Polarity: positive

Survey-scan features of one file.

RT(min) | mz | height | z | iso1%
18.14 | 485.720 | 1.2e1 | - | -
18.16 | 547.671 | 2.0e1 | - | -
18.18 | 642.617 | 1.0e1 | - | -
18.19 | 195.918 | 1.1e1 | - | -
18.19 | 223.994 | 1.1e1 | - | -
18.19 | 161.974 | 6.1e0 | - | -
18.21 | 276.876 | 1.2e1 | - | -
18.21 | 385.845 | 1.1e1 | - | -
18.21 | 511.696 | 8.3e0 | - | -
18.21 | 343.826 | 8.1e0 | - | -
18.23 | 124.960 | 1.7e1 | - | -
18.23 | 384.853 | 1.2e1 | - | -
18.23 | 683.574 | 7.2e0 | - | -
18.26 | 522.690 | 1.2e1 | - | -
18.26 | 296.877 | 8.1e0 | - | -
18.28 | 110.980 | 1.2e1 | - | -
18.28 | 343.912 | 1.2e1 | - | -
18.30 | 124.964 | 1.2e1 | - | -
18.30 | 260.883 | 1.1e1 | - | -
18.30 | 676.583 | 7.1e0 | - | -
18.31 | 179.072 | 5.1e0 | - | -
18.33 | 254.862 | 5.1e0 | - | -
18.35 | 448.759 | 1.1e1 | - | -
18.35 | 381.840 | 8.4e0 | - | -
18.35 | 590.681 | 8.1e0 | - | -
18.36 | 261.859 | 1.6e1 | - | -
18.36 | 332.858 | 1.5e1 | - | -
18.36 | 163.945 | 1.4e1 | - | -
18.36 | 326.857 | 1.2e1 | - | -
18.36 | 328.862 | 9.8e0 | - | -
18.36 | 552.667 | 7.9e0 | - | -
18.36 | 699.582 | 4.1e0 | - | -
18.38 | 144.968 | 9.1e0 | - | -
18.40 | 124.960 | 1.1e1 | - | -
18.42 | 446.774 | 1.4e1 | - | -
18.42 | 406.760 | 1.4e1 | - | -
18.42 | 250.874 | 8.4e0 | - | -
18.42 | 386.937 | 3.8e0 | - | -
18.43 | 384.846 | 1.7e1 | - | -
18.43 | 260.895 | 1.3e1 | - | -
18.43 | 101.508 | 6.1e0 | - | -
18.45 | 297.094 | 1.5e1 | - | -
18.47 | 188.982 | 8.1e0 | - | -
18.48 | 144.969 | 1.3e1 | - | -
18.48 | 270.865 | 6.5e0 | - | -
18.48 | 571.661 | 6.1e0 | - | -
18.50 | 330.846 | 1.1e1 | - | -
18.50 | 433.773 | 9.5e0 | - | -
18.52 | 138.976 | 1.5e1 | - | -
18.52 | 451.770 | 7.1e0 | - | -
18.52 | 116.971 | 7.1e0 | - | -
18.53 | 142.968 | 1.7e1 | - | -
18.53 | 223.996 | 8.1e0 | - | -
18.55 | 103.962 | 1.1e1 | - | -
18.57 | 155.007 | 8.9e0 | - | -
18.57 | 568.679 | 6.7e0 | - | -
18.57 | 434.748 | 6.1e0 | - | -
18.59 | 147.955 | 1.8e1 | - | -
18.59 | 195.921 | 1.2e1 | - | -
18.59 | 409.789 | 1.0e1 | - | -
18.59 | 357.833 | 6.1e0 | - | -
18.59 | 109.974 | 5.1e0 | - | -
18.60 | 281.058 | 1.4e1 | - | -
18.60 | 255.865 | 1.0e1 | - | -
18.62 | 256.859 | 7.9e0 | - | -
18.62 | 298.101 | 5.1e0 | - | -
18.62 | 221.092 | 5.1e0 | - | -
18.64 | 450.757 | 1.6e1 | - | -
18.64 | 382.848 | 1.0e1 | - | -
18.65 | 291.836 | 1.4e1 | - | -
18.65 | 452.778 | 9.1e0 | - | -
18.65 | 102.966 | 6.1e0 | - | -
18.65 | 109.974 | 5.1e0 | - | -
18.67 | 144.964 | 1.7e1 | - | -
18.67 | 405.770 | 1.6e1 | - | -
18.67 | 378.844 | 9.9e0 | - | -
18.67 | 534.828 | 5.1e0 | - | -
18.67 | 702.550 | 3.0e0 | - | -
18.69 | 100.974 | 9.4e0 | - | -
18.69 | 342.827 | 4.1e0 | - | -
18.70 | 550.669 | 1.1e1 | - | -
18.70 | 340.824 | 8.1e0 | - | -
18.70 | 338.825 | 5.1e0 | - | -
18.70 | 344.823 | 4.1e0 | - | -
18.72 | 381.853 | 1.0e1 | - | -
18.72 | 124.958 | 1.0e1 | - | -
18.72 | 185.996 | 9.1e0 | - | -
18.74 | 178.997 | 7.1e0 | - | -
18.74 | 391.827 | 6.1e0 | - | -
18.76 | 548.661 | 1.0e1 | - | -
18.76 | 443.777 | 9.1e0 | - | -
18.76 | 336.831 | 5.1e0 | - | -
18.77 | 102.973 | 7.1e0 | - | -
18.79 | 156.972 | 1.4e1 | - | -
18.79 | 281.056 | 1.3e1 | - | -
18.79 | 138.978 | 1.3e1 | - | -
18.79 | 410.789 | 1.3e1 | - | -
18.79 | 553.689 | 7.1e0 | - | -
18.79 | 586.658 | 3.0e0 | - | -
18.81 | 581.642 | 4.1e0 | - | -
18.82 | 250.872 | 8.4e0 | - | -
18.82 | 445.783 | 8.1e0 | - | -
18.82 | 109.973 | 6.1e0 | - | -
18.82 | 538.825 | 4.1e0 | - | -
18.84 | 135.949 | 1.5e1 | - | -
18.84 | 546.667 | 1.0e1 | - | -
18.84 | 108.965 | 1.0e1 | - | -
18.84 | 688.603 | 4.1e0 | - | -
18.86 | 153.132 | 8.1e0 | - | -
18.86 | 337.823 | 7.1e0 | - | -
18.86 | 283.857 | 6.1e0 | - | -
18.86 | 540.707 | 4.1e0 | - | -
18.87 | 137.968 | 1.7e1 | - | -
18.87 | 161.977 | 1.5e1 | - | -
18.89 | 185.995 | 1.4e1 | - | -
18.89 | 341.822 | 1.0e1 | - | -
18.89 | 301.865 | 9.1e0 | - | -
18.91 | 161.973 | 1.4e1 | - | -
18.91 | 256.852 | 8.1e0 | - | -
18.91 | 128.035 | 7.0e0 | - | -
18.96 | 412.793 | 9.1e0 | - | -
18.96 | 110.981 | 5.1e0 | - | -
18.99 | 223.069 | 1.7e1 | - | -
18.99 | 130.972 | 1.4e1 | - | -
18.99 | 102.968 | 8.1e0 | - | -
18.99 | 119.969 | 5.1e0 | - | -
19.01 | 135.951 | 9.1e0 | - | -
19.06 | 344.825 | 8.1e0 | - | -
19.06 | 267.903 | 8.1e0 | - | -
19.06 | 544.671 | 5.1e0 | - | -
19.06 | 124.954 | 5.1e0 | - | -
19.06 | 295.885 | 4.1e0 | - | -
19.08 | 159.964 | 9.6e0 | - | -
19.08 | 118.946 | 7.1e0 | - | -
19.10 | 146.961 | 1.2e1 | - | -
19.10 | 187.984 | 1.1e1 | - | -
19.10 | 100.511 | 4.1e0 | - | -
19.11 | 547.666 | 5.1e0 | - | -
19.15 | 544.694 | 4.1e0 | - | -
19.16 | 185.994 | 1.1e1 | - | -
19.16 | 245.889 | 5.1e0 | - | -
19.20 | 161.973 | 1.3e1 | - | -
19.20 | 250.876 | 9.1e0 | - | -
19.20 | 283.863 | 7.1e0 | - | -
19.25 | 439.758 | 1.0e1 | - | -
19.25 | 106.996 | 5.8e0 | - | -
19.25 | 153.965 | 3.0e0 | - | -
19.27 | 178.998 | 8.1e0 | - | -
19.28 | 142.962 | 1.4e1 | - | -
19.30 | 171.161 | 3.0e0 | - | -
19.32 | 130.967 | 1.5e1 | - | -
19.32 | 377.850 | 6.5e0 | - | -
19.32 | 252.869 | 5.1e0 | - | -
19.33 | 302.862 | 1.0e1 | - | -
19.33 | 403.754 | 7.1e0 | - | -
19.33 | 331.842 | 5.1e0 | - | -
19.35 | 183.972 | 8.1e0 | - | -
